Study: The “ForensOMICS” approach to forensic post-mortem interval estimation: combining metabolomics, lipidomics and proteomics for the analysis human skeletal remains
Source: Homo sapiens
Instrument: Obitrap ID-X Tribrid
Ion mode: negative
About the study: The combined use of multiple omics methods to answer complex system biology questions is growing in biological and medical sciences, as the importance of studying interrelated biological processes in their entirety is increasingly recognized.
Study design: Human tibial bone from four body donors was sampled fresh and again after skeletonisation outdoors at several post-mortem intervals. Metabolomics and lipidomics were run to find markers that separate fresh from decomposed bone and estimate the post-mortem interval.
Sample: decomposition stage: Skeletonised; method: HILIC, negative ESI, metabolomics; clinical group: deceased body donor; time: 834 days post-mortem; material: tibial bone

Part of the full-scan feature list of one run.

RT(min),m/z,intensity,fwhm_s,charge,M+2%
2.17,743.601,3.1e4,16,-,-
2.17,537.112,3.1e4,4,-,-
2.17,961.440,2.9e4,4,-,-
2.18,660.116,1.0e5,5,1,-
2.18,583.117,9.5e4,5,1,43
2.18,639.193,8.3e4,5,-,-
2.18,651.471,5.4e4,4,-,-
2.18,676.105,4.8e4,6,-,-
2.18,523.069,4.4e4,6,-,-
2.18,878.519,3.8e4,8,1,-
2.18,791.601,3.7e4,4,-,-
2.18,773.093,3.7e4,5,1,-
2.18,365.234,3.1e4,5,-,-
2.19,707.180,6.3e4,4,-,-
2.19,577.163,6.1e4,4,-,-
2.19,427.247,4.3e4,5,-,-
2.19,450.260,3.8e4,6,-,-
2.19,521.073,3.7e4,5,-,-
2.19,645.151,3.3e4,4,-,-
2.20,553.326,1.5e5,5,1,-
2.20,526.307,1.3e5,5,1,30
2.20,447.309,5.2e4,9,1,-
2.20,379.117,3.5e4,5,-,-
2.20,701.164,3.5e4,5,-,-
2.20,734.409,3.5e4,4,-,-
2.20,769.151,2.9e4,2,-,-
2.20,775.168,2.8e4,4,-,-
2.21,650.312,9.3e4,5,1,15
2.21,395.242,6.3e4,5,-,-
2.21,717.418,3.7e4,5,-,-
2.21,491.340,3.4e4,9,-,-
2.21,381.260,3.1e4,7,-,-
2.21,737.504,2.9e4,10,1,-
2.22,394.294,1.2e5,5,1,-
2.22,513.080,7.7e4,5,1,33
2.22,503.326,7.3e4,4,1,-
2.22,511.083,6.9e4,5,1,-
2.22,730.997,4.8e4,8,-,-
2.23,894.515,9.0e4,9,1,-
2.23,375.165,3.9e4,4,-,-
2.23,390.266,3.7e4,3,-,-
2.23,625.416,3.3e4,9,-,-
2.23,707.389,2.8e4,5,-,-
2.24,715.002,5.9e4,5,-,-
2.25,414.299,6.8e4,7,1,-
2.25,564.328,3.6e4,7,-,-
2.25,479.137,2.8e4,6,-,-
2.26,627.143,2.9e4,5,-,-
2.28,680.438,9.1e4,5,1,18
2.28,407.184,7.0e4,7,1,-
2.28,395.276,3.8e4,6,-,-
2.29,460.305,1.3e5,6,1,-
2.29,475.341,6.9e4,6,1,-
2.29,515.095,5.1e4,5,1,26
2.29,751.519,4.5e4,11,-,-
2.29,443.057,3.9e4,3,-,-
2.29,428.315,3.3e4,7,-,-
2.29,521.419,3.1e4,19,-,-
2.29,354.299,3.0e4,8,-,-
2.29,741.493,2.9e4,13,-,-
2.29,497.271,2.9e4,5,-,-
2.31,523.087,4.9e4,5,-,-
2.31,513.098,4.6e4,5,-,-
2.31,392.037,4.2e4,5,-,-
2.32,525.085,7.0e4,5,1,21
2.32,738.365,7.0e4,5,1,-
2.32,655.440,5.4e4,5,1,-
2.32,560.347,3.8e4,13,-,-
2.32,687.127,3.5e4,10,-,-
2.32,380.315,3.2e4,10,-,-
2.32,497.090,3.2e4,6,-,-
2.32,401.141,3.1e4,5,-,-
2.33,555.329,1.3e5,5,1,12
2.33,507.119,8.8e4,5,-,-
2.33,484.308,7.9e4,6,-,-
2.33,557.047,7.3e4,5,1,-
2.33,885.588,5.0e4,6,1,-
2.33,368.315,4.8e4,5,-,-
2.33,658.288,2.9e4,16,-,-
2.34,559.045,1.1e5,5,1,49
2.34,606.321,3.7e4,7,-,-
2.34,406.016,3.0e4,5,-,-
2.35,376.295,1.0e5,7,-,-
2.35,601.373,4.5e4,12,1,-
2.36,477.359,9.9e4,6,1,-
2.37,355.153,1.2e5,5,1,-
2.37,445.258,1.0e5,36,-,-
2.37,724.464,9.3e4,5,1,-
2.37,495.403,7.2e4,12,1,-
2.37,562.412,7.1e4,5,1,-
2.37,457.315,5.3e4,8,1,-
2.37,545.313,4.8e4,34,-,-
2.37,773.375,4.8e4,37,-,-
2.37,639.431,3.7e4,12,-,-
2.37,960.622,3.2e4,6,-,-
2.37,879.510,3.1e4,7,-,-
2.38,653.403,1.1e5,7,1,-
2.38,530.368,6.7e4,37,-,-
2.38,412.121,5.5e4,13,-,-
2.38,402.299,3.9e4,8,-,-
2.38,684.337,3.6e4,36,-,-
2.38,427.087,3.4e4,5,-,-
2.38,361.124,3.3e4,17,-,-
2.38,877.497,3.1e4,4,1,-
2.38,508.120,3.0e4,5,-,-
2.39,497.419,7.0e4,6,1,-
2.39,425.091,5.3e4,4,-,-
2.39,674.125,4.5e4,4,-,-
2.39,657.546,4.1e4,7,-,-
2.40,718.414,1.2e5,6,-,-
2.40,611.486,1.2e5,6,1,-
2.40,559.344,9.0e4,17,-,-
2.40,755.507,5.9e4,8,-,-
2.40,620.498,5.6e4,7,1,-
2.40,753.491,4.2e4,10,-,-
2.40,848.110,3.2e4,4,1,-
2.41,540.328,1.5e5,6,1,-
2.41,657.135,7.3e4,6,1,58
2.41,393.260,3.6e4,7,-,-
2.41,650.865,3.4e4,19,-,-
2.41,605.334,3.2e4,18,-,-
2.41,602.995,2.9e4,5,-,-
2.42,733.133,9.9e4,5,-,-
2.42,394.330,9.6e4,6,1,-
2.42,734.134,7.6e4,5,1,42
2.42,764.522,5.5e4,9,-,-
2.42,815.400,5.4e4,6,1,-
2.42,510.879,4.3e4,23,-,-
2.42,448.848,3.1e4,9,-,-
2.42,740.436,3.0e4,5,-,-
2.42,379.320,2.9e4,5,-,-
2.43,719.417,5.2e4,6,-,-
2.43,823.575,3.4e4,9,-,-
2.44,403.116,1.5e5,5,1,-
2.44,730.436,1.4e5,15,-,-
2.44,765.534,1.3e5,8,1,17
2.44,451.308,1.1e5,13,-,-
2.44,750.479,8.9e4,6,1,-
2.44,605.421,5.9e4,6,-,-
2.44,489.323,4.2e4,8,-,-
2.44,893.524,4.0e4,8,-,-
2.44,491.248,3.9e4,37,-,-
2.44,769.411,3.6e4,5,-,-
2.44,732.437,3.4e4,15,1,-
2.44,770.527,3.3e4,11,-,-
2.44,508.874,3.2e4,5,-,-
2.44,398.325,3.0e4,4,-,-
2.44,825.590,2.8e4,8,-,-
2.45,763.519,1.5e5,7,-,-
2.45,493.067,1.5e5,9,1,-
2.45,369.157,1.4e5,19,1,16
2.45,443.347,7.8e4,5,-,-
2.45,683.420,7.6e4,13,1,-
2.45,688.389,6.9e4,14,-,-
2.45,469.276,6.7e4,5,-,-
2.45,566.343,6.6e4,6,1,-
2.45,453.356,6.4e4,6,1,-
2.45,561.301,5.8e4,7,-,-
2.45,438.287,4.9e4,16,-,-
2.45,512.175,4.6e4,15,-,-
2.45,377.299,3.7e4,23,-,-
2.45,465.302,3.7e4,6,-,-
2.45,649.370,3.6e4,3,-,-
2.45,634.341,3.5e4,21,-,-
2.45,821.561,3.4e4,13,-,-
2.45,699.502,3.1e4,5,-,-
2.46,576.427,6.2e4,5,-,-
2.46,469.126,5.0e4,15,-,-
2.46,570.337,4.6e4,12,-,-
2.46,472.337,4.6e4,5,-,-
2.46,580.456,4.0e4,7,-,-
2.46,439.352,3.9e4,15,-,-
2.46,837.591,3.8e4,10,-,-
2.46,463.286,3.1e4,9,-,-
2.46,559.473,2.9e4,4,-,-
2.46,400.295,2.9e4,5,-,-
2.47,421.069,1.0e5,5,1,-
2.47,482.086,9.9e4,5,1,-
2.47,505.088,8.7e4,4,1,-
2.47,606.438,6.1e4,5,-,-
2.47,588.835,5.7e4,8,-,-
2.47,726.384,5.2e4,35,-,-
2.47,422.111,5.1e4,12,-,-
2.47,442.891,5.1e4,34,-,-
2.47,653.447,4.9e4,8,1,-
2.47,398.268,4.3e4,5,-,-
2.47,731.328,4.2e4,11,1,-
2.47,573.196,3.8e4,3,-,-
2.47,650.366,3.2e4,12,-,-
2.47,749.504,3.1e4,14,-,-
2.47,737.505,3.0e4,6,-,-
2.48,441.193,4.7e4,4,-,-
2.48,891.516,4.4e4,9,-,-
2.48,404.289,4.0e4,13,-,-
2.48,689.392,4.0e4,5,1,-
2.48,641.424,3.8e4,17,-,-
2.48,452.311,3.5e4,13,-,-
2.48,625.259,3.1e4,12,-,-
2.49,422.325,7.3e4,5,-,-
2.49,439.304,7.2e4,4,-,-
2.49,769.522,6.9e4,11,-,-
2.49,600.373,6.6e4,13,-,-
2.49,701.161,5.0e4,7,-,-
2.49,355.320,4.8e4,5,-,-
2.49,425.361,4.5e4,12,1,-
2.49,686.427,4.3e4,9,-,-
2.49,523.434,4.1e4,11,-,-
2.49,546.417,3.4e4,9,-,-
2.49,522.199,2.9e4,3,-,-
2.50,594.479,7.1e4,12,-,-
2.50,676.390,4.0e4,24,-,-
2.50,495.065,3.7e4,9,-,-
2.50,661.398,3.1e4,13,-,-
2.50,662.838,2.9e4,19,-,-
2.51,425.315,6.8e4,7,-,-
2.51,767.505,5.3e4,12,1,-
2.51,697.487,4.3e4,6,-,-
2.51,709.450,4.2e4,6,1,-
2.51,409.255,4.0e4,6,-,-
2.51,702.162,4.0e4,4,-,-
2.51,578.382,3.2e4,2,-,-
2.51,485.346,3.2e4,10,-,-
2.52,553.034,6.8e4,5,1,40
2.52,618.350,5.3e4,14,1,-
2.52,531.355,3.9e4,5,-,-
2.52,366.086,3.6e4,17,-,-
2.52,644.326,3.4e4,6,-,-
2.52,606.471,3.3e4,9,-,-
2.52,683.471,2.9e4,9,-,-
2.53,552.348,3.5e4,5,-,-
2.53,613.392,3.4e4,12,-,-
2.54,499.434,9.6e4,12,1,-
2.54,585.489,8.0e4,5,1,-
2.54,675.387,8.0e4,30,-,-
2.54,805.620,5.5e4,14,1,-
2.54,648.492,4.9e4,6,1,-
2.54,577.227,4.3e4,4,-,-
2.54,699.575,3.5e4,4,-,-
2.54,579.224,3.3e4,5,-,-
2.55,731.438,7.1e4,16,-,-
2.55,374.210,6.8e4,4,-,-
2.55,530.349,5.5e4,5,-,-
2.55,612.389,4.9e4,8,-,-
2.55,406.344,4.6e4,7,-,-
2.55,622.416,4.6e4,6,-,-
2.55,498.216,4.4e4,5,-,-
2.55,367.085,4.3e4,18,-,-
2.55,644.380,4.0e4,15,-,-
2.55,851.607,3.9e4,14,-,-
2.55,438.266,3.5e4,4,-,-
2.55,402.232,3.5e4,4,-,-
2.55,524.333,3.4e4,6,-,-
2.55,433.363,3.3e4,4,-,-
2.55,384.238,3.3e4,4,-,-
2.55,484.360,3.0e4,7,1,-
2.55,697.407,2.9e4,21,-,-
2.55,562.247,2.9e4,4,-,-
2.55,365.129,2.9e4,5,-,-
2.56,401.228,7.8e4,5,-,-
2.56,607.455,5.4e4,6,1,-
2.56,1115.034,4.0e4,5,-,-
2.56,519.388,3.0e4,11,-,-
2.57,525.363,1.4e5,5,1,-
2.57,515.335,1.1e5,6,-,-
2.57,499.361,8.3e4,7,1,-
2.57,433.330,6.2e4,9,1,-
2.57,527.287,4.8e4,17,1,-
2.57,504.315,4.3e4,4,-,-
2.57,780.518,3.4e4,5,-,-
2.57,605.440,2.9e4,4,-,-
2.58,542.353,1.1e5,5,1,-
2.58,639.341,5.9e4,6,1,-
2.58,798.561,5.4e4,12,-,-
2.58,465.226,4.0e4,5,1,-
2.58,733.439,3.1e4,7,-,-
2.58,695.468,2.9e4,7,-,-
2.59,1037.663,4.1e4,4,1,-
2.60,617.404,5.9e4,7,-,-
2.60,381.335,5.4e4,7,-,-
2.60,524.368,3.9e4,6,-,-
2.60,721.484,2.9e4,5,1,-
2.61,783.538,7.4e4,8,1,-
2.61,794.569,7.0e4,11,-,-
2.61,571.109,5.4e4,5,1,61
2.61,372.274,5.3e4,5,-,-
2.61,526.349,4.0e4,5,-,-
2.61,511.308,3.8e4,10,-,-
2.61,521.080,3.6e4,7,-,-
2.61,355.283,3.4e4,5,-,-
2.61,531.328,3.3e4,5,-,-
2.62,379.156,6.7e4,8,1,-
2.62,560.346,3.3e4,17,-,-
2.63,353.181,7.7e4,5,1,-
2.63,513.061,3.4e4,4,-,-
2.64,791.550,1.2e5,8,-,-
2.64,485.067,5.9e4,6,-,-
2.64,374.904,5.1e4,34,-,-
2.64,636.432,3.9e4,8,1,-
2.64,603.111,3.6e4,5,-,-
2.64,488.322,3.6e4,18,-,-
2.64,386.289,2.8e4,5,-,-
2.65,503.375,1.1e5,5,1,-
2.65,485.288,5.2e4,5,1,-
2.65,905.527,4.4e4,6,1,-
2.65,419.351,3.8e4,5,-,-
2.65,907.540,3.3e4,11,1,-
2.65,557.105,3.2e4,4,-,-
2.65,735.497,2.8e4,5,-,-
2.66,772.373,7.5e4,30,-,-
2.67,748.143,3.0e4,6,-,-
2.67,436.281,2.8e4,7,-,-
2.68,395.276,6.5e4,4,-,-
2.68,659.562,5.6e4,4,1,-
2.68,781.521,4.6e4,14,-,-
2.68,799.551,3.8e4,8,-,-
2.68,641.460,3.7e4,5,1,-
2.68,808.152,3.7e4,8,-,-
2.68,409.200,3.4e4,5,-,-
2.68,875.568,3.2e4,8,-,-
2.68,755.506,3.2e4,7,-,-
2.68,809.150,3.2e4,9,-,-
2.68,463.263,3.0e4,5,-,-
2.69,797.551,8.4e4,8,-,-
2.69,778.454,6.1e4,5,-,-
2.69,921.557,6.0e4,8,1,-
2.69,731.154,5.2e4,7,-,-
2.69,732.154,4.7e4,5,1,-
2.69,824.572,3.8e4,11,-,-
2.70,559.344,8.6e4,13,-,-
2.70,578.866,3.4e4,30,-,-
2.71,523.069,3.7e4,5,-,-
2.71,782.526,3.1e4,10,-,-
2.72,582.319,4.0e4,4,-,-
2.72,625.150,2.9e4,10,-,-
2.72,920.545,2.9e4,4,-,-
2.73,404.326,6.9e4,7,1,-
2.73,697.487,6.7e4,7,-,-
2.73,795.537,6.2e4,8,-,-
2.73,573.378,3.9e4,8,-,-
2.75,919.543,5.0e4,6,-,-
2.75,668.373,4.2e4,3,-,-
2.75,769.521,3.2e4,7,-,-
2.75,531.369,3.1e4,14,-,-
2.76,807.152,6.0e4,7,-,-
2.76,796.541,5.0e4,7,-,-
2.76,657.433,3.7e4,4,-,-
2.76,645.297,2.9e4,3,-,-
2.77,667.463,1.6e5,6,1,-
2.77,570.384,1.2e5,4,-,-
2.77,543.366,1.1e5,4,1,36
2.77,458.313,9.2e4,2,1,-
2.77,548.311,8.7e4,2,-,-
2.77,439.352,6.7e4,19,-,-
2.77,648.368,6.3e4,4,-,-
2.77,988.984,6.1e4,4,-,-
2.77,765.536,6.0e4,12,-,-
2.77,369.083,5.6e4,31,-,-
2.77,503.295,5.5e4,3,-,-
2.77,633.340,5.5e4,26,-,-
2.77,521.080,4.6e4,4,-,-
2.77,606.322,4.3e4,4,-,-
2.77,1067.012,4.1e4,4,-,-
2.77,473.304,4.1e4,5,-,-
2.77,586.324,3.9e4,3,-,-
2.77,366.242,3.3e4,3,-,-
2.77,698.489,3.2e4,6,-,-
2.77,779.457,3.1e4,4,-,-
2.78,483.326,1.2e5,2,-,-
2.78,679.462,1.2e5,5,1,-
2.78,641.373,1.1e5,18,1,-
2.78,482.331,1.1e5,2,-,-
2.78,683.420,8.2e4,15,-,-
2.78,402.284,5.8e4,4,-,-
2.78,491.228,5.0e4,11,-,-
2.78,395.242,4.9e4,5,-,-
2.78,431.190,4.6e4,4,-,-
2.78,409.289,4.4e4,11,-,-
2.78,644.380,4.3e4,17,-,-
2.78,361.124,4.3e4,7,-,-
2.78,642.432,4.1e4,2,-,-
2.78,417.857,4.1e4,4,-,-
2.78,873.511,3.8e4,3,-,-
2.78,628.418,3.5e4,6,-,-
2.78,357.274,3.0e4,2,-,-
2.79,390.890,1.7e5,15,-,-
2.79,993.589,1.2e5,4,1,-
2.79,582.471,1.1e5,6,-,-
2.79,575.465,1.1e5,7,-,-
2.79,423.143,1.1e5,8,-,-
2.79,638.449,9.9e4,5,1,-
2.79,875.526,9.0e4,3,1,-
2.79,731.438,8.8e4,18,-,-
2.79,753.500,8.3e4,4,-,-
2.79,439.377,8.1e4,4,1,-
2.79,568.360,7.7e4,5,1,-
2.79,792.554,7.6e4,4,-,-
2.79,540.363,7.3e4,4,-,-
2.79,536.197,6.9e4,19,-,-
2.79,471.299,6.9e4,4,-,-
2.79,806.621,6.8e4,9,-,-
